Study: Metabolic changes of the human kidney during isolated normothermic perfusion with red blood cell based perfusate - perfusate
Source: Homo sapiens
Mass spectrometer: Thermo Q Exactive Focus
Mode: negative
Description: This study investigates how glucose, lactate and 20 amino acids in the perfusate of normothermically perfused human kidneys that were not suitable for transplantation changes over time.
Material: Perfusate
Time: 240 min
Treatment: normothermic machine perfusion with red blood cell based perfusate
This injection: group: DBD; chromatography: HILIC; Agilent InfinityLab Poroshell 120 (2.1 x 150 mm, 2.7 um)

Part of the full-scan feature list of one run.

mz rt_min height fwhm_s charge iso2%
118.918 0.29 1.1e5 1 - -
221.874 0.29 1.1e5 7 - -
292.953 0.29 9.8e4 2 - -
125.929 0.29 9.7e4 1 - -
339.903 0.29 9.5e4 1 - -
223.872 0.29 7.9e4 7 - -
247.892 0.29 7.7e4 2 - -
394.867 0.29 6.9e4 8 - -
83.025 0.29 6.5e4 3 - -
225.928 0.29 6.1e4 3 - -
126.031 0.29 5.5e4 2 - -
292.836 0.29 5.1e4 2 - -
182.909 0.29 5.1e4 2 - -
256.845 0.29 4.7e4 2 - -
218.056 0.29 4.2e4 3 - -
90.010 0.29 4.2e4 3 - -
147.004 0.29 4.1e4 70 - -
301.831 0.29 3.9e4 2 - -
503.938 0.29 3.8e4 3 - -
259.936 0.29 3.6e4 10 - -
234.819 0.30 1.7e5 1 - -
257.939 0.30 1.2e5 9 - -
156.005 0.30 1.1e5 75 - -
160.911 0.30 9.1e4 2 - -
448.999 0.30 7.2e4 3 - -
346.993 0.30 6.7e4 2 - -
284.958 0.30 6.4e4 2 - -
236.817 0.30 5.4e4 3 - -
111.000 0.30 4.9e4 3 - -
202.906 0.30 4.3e4 4 - -
153.992 0.30 4.0e4 4 - -
240.902 0.30 3.8e4 1 - -
488.991 0.30 3.6e4 6 - -
304.078 0.30 3.3e4 59 - -
279.960 0.30 3.0e4 6 - -
220.178 0.30 2.9e4 6 - -
137.892 0.30 1.4e5 8 - -
209.933 0.30 1.2e5 3 - -
434.051 0.30 9.3e4 4 - -
177.908 0.30 7.8e4 2 - -
247.989 0.30 5.2e4 5 - -
106.918 0.30 4.2e4 2 - -
138.890 0.30 3.3e4 6 - -
179.934 0.30 3.1e4 3 - -
289.087 0.31 2.3e5 2 1 -
243.066 0.31 2.1e5 2 - -
166.914 0.31 2.1e5 2 - -
227.071 0.31 2.0e5 2 - -
381.113 0.31 1.8e5 2 1 -
149.060 0.31 1.7e5 2 - -
149.024 0.31 1.0e5 3 - -
165.055 0.31 1.0e5 2 - -
460.103 0.31 1.0e5 2 - -
136.040 0.31 8.5e4 2 - -
150.056 0.31 7.7e4 2 - -
177.055 0.31 7.7e4 2 - -
181.014 0.31 7.0e4 2 - -
179.035 0.31 7.0e4 2 - -
228.066 0.31 6.8e4 2 - -
183.898 0.31 6.6e4 2 - -
161.061 0.31 6.4e4 2 - -
112.040 0.31 6.1e4 2 - -
98.025 0.31 6.1e4 2 - -
88.004 0.31 5.9e4 5 - -
126.056 0.31 5.8e4 2 - -
85.029 0.31 5.8e4 24 - -
179.071 0.31 5.7e4 2 - -
211.076 0.31 5.4e4 3 - -
241.087 0.31 5.3e4 2 - -
132.045 0.31 5.2e4 2 - -
191.071 0.31 4.9e4 2 - -
108.022 0.31 4.7e4 3 - -
255.066 0.31 4.6e4 2 - -
193.050 0.31 4.5e4 2 - -
124.040 0.31 4.4e4 4 - -
108.045 0.31 4.4e4 2 - -
175.076 0.31 4.2e4 2 - -
99.045 0.31 4.2e4 2 - -
177.092 0.31 4.1e4 2 - -
155.071 0.31 4.1e4 2 - -
319.097 0.31 4.0e4 2 - -
109.029 0.31 4.0e4 3 - -
195.114 0.31 3.7e4 18 - -
167.071 0.31 3.7e4 2 - -
185.896 0.31 3.6e4 2 - -
167.035 0.31 3.5e4 2 - -
144.045 0.31 3.4e4 5 - -
153.019 0.31 3.4e4 2 - -
113.061 0.31 3.4e4 2 - -
114.056 0.31 3.4e4 15 - -
141.092 0.31 3.3e4 3 - -
207.066 0.31 3.3e4 2 - -
205.087 0.31 3.2e4 2 - -
141.055 0.31 3.2e4 2 - -
142.051 0.31 3.1e4 6 - -
123.045 0.31 2.9e4 2 - -
239.060 0.31 2.9e4 5 - -
176.071 0.31 2.8e4 2 - -
152.071 0.31 2.8e4 2 - -
397.108 0.32 1.7e5 2 1 -
199.076 0.32 7.9e4 2 - -
152.035 0.32 7.4e4 19 - -
201.056 0.32 6.7e4 2 - -
145.050 0.32 5.2e4 4 - -
164.071 0.32 4.7e4 3 - -
425.102 0.32 4.4e4 2 - -
241.050 0.32 4.2e4 2 - -
122.061 0.32 4.2e4 2 - -
178.051 0.32 4.0e4 2 - -
127.076 0.32 3.7e4 2 - -
131.035 0.32 3.6e4 3 - -
127.040 0.32 3.5e4 3 - -
193.087 0.32 3.4e4 3 - -
122.025 0.32 3.3e4 4 - -
195.029 0.32 3.1e4 2 - -
148.040 0.32 3.0e4 2 - -
333.076 0.32 3.0e4 2 - -
357.937 0.32 1.2e5 16 1 -
231.943 0.32 8.0e4 4 - -
103.003 0.32 5.1e4 4 - -
250.063 0.32 3.7e4 4 - -
356.941 0.32 3.4e4 9 - -
209.129 0.33 4.7e4 65 - -
117.019 0.34 3.8e4 16 - -
183.096 0.34 8.1e4 73 - -
194.855 0.36 5.9e4 65 - -
87.045 0.36 1.8e5 55 - -
315.893 0.37 2.9e4 18 - -
112.001 0.38 3.8e4 16 - -
156.921 0.39 4.5e4 21 - -
276.931 0.46 4.7e4 60 - -
151.043 0.50 4.0e4 48 - -
192.911 0.55 1.2e5 73 - -
196.903 0.55 9.1e4 48 - -
248.080 0.55 4.6e4 9 - -
196.853 0.59 5.3e4 62 - -
198.954 0.61 3.1e4 68 - -
125.900 0.63 4.1e4 5 - -
125.900 0.69 4.5e4 15 - -
134.080 0.72 3.7e4 65 - -
156.998 0.74 1.3e5 73 - -
140.986 0.75 5.9e4 71 - -
163.008 0.79 3.2e4 46 - -
224.104 0.79 2.9e4 70 - -
371.055 0.91 5.7e4 58 - -
134.865 0.93 2.1e5 52 - -
157.006 0.94 5.2e4 73 - -
92.034 0.94 4.5e4 69 - -
192.077 0.96 4.4e4 72 - -
210.088 0.97 1.5e5 74 - -
136.863 1.01 7.1e4 52 - -
96.986 1.03 8.2e4 52 - -
433.140 1.03 4.7e4 4 1 -
200.020 1.05 3.8e4 4 - -
489.277 1.05 3.4e4 3 - -
287.081 1.06 6.0e4 19 - -
125.900 1.07 4.2e4 15 - -
156.912 1.09 3.3e4 53 - -
196.912 1.09 3.3e4 16 - -
160.954 1.10 8.4e4 75 - -
321.210 1.10 3.0e4 4 - -
293.179 1.11 2.4e5 4 1 -
315.974 1.11 5.8e4 3 - -
279.163 1.11 4.8e4 4 - -
180.078 1.11 4.8e4 76 - -
222.077 1.11 3.5e4 3 - -
309.173 1.11 2.1e5 4 1 -
337.205 1.11 5.0e4 4 - -
273.080 1.11 3.6e4 4 - -
213.022 1.12 5.5e4 4 - -
125.900 1.13 3.5e4 6 - -
353.200 1.13 1.1e5 4 1 -
188.986 1.13 8.1e4 4 - -
206.929 1.13 4.1e4 4 - -
183.004 1.15 4.7e4 4 - -
397.226 1.15 4.5e4 4 - -
230.012 1.15 4.3e4 4 - -
271.984 1.16 5.7e4 3 - -
250.144 1.17 6.1e4 27 1 -
367.158 1.17 1.4e5 4 1 -
182.009 1.17 9.8e4 4 - -
217.878 1.20 5.4e4 55 - -
289.075 1.20 5.4e4 4 - -
369.173 1.21 1.3e5 5 1 -
179.918 1.21 1.1e5 4 - -
181.917 1.21 4.6e4 4 - -
178.880 1.22 1.4e5 3 - -
283.110 1.22 7.3e4 3 - -
180.878 1.22 5.7e4 3 - -
221.104 1.22 2.1e5 74 - -
161.108 1.22 1.1e5 74 - -
146.908 1.22 9.4e4 4 - -
695.310 1.23 1.4e5 18 1 -
238.077 1.25 2.0e5 5 2 -
91.022 1.25 7.6e4 2 - -
176.983 1.26 1.1e5 88 - -
241.144 1.26 7.2e4 3 - -
371.120 1.26 6.9e4 16 1 -
224.803 1.26 2.9e4 3 - -
431.087 1.27 2.5e5 7 1 18
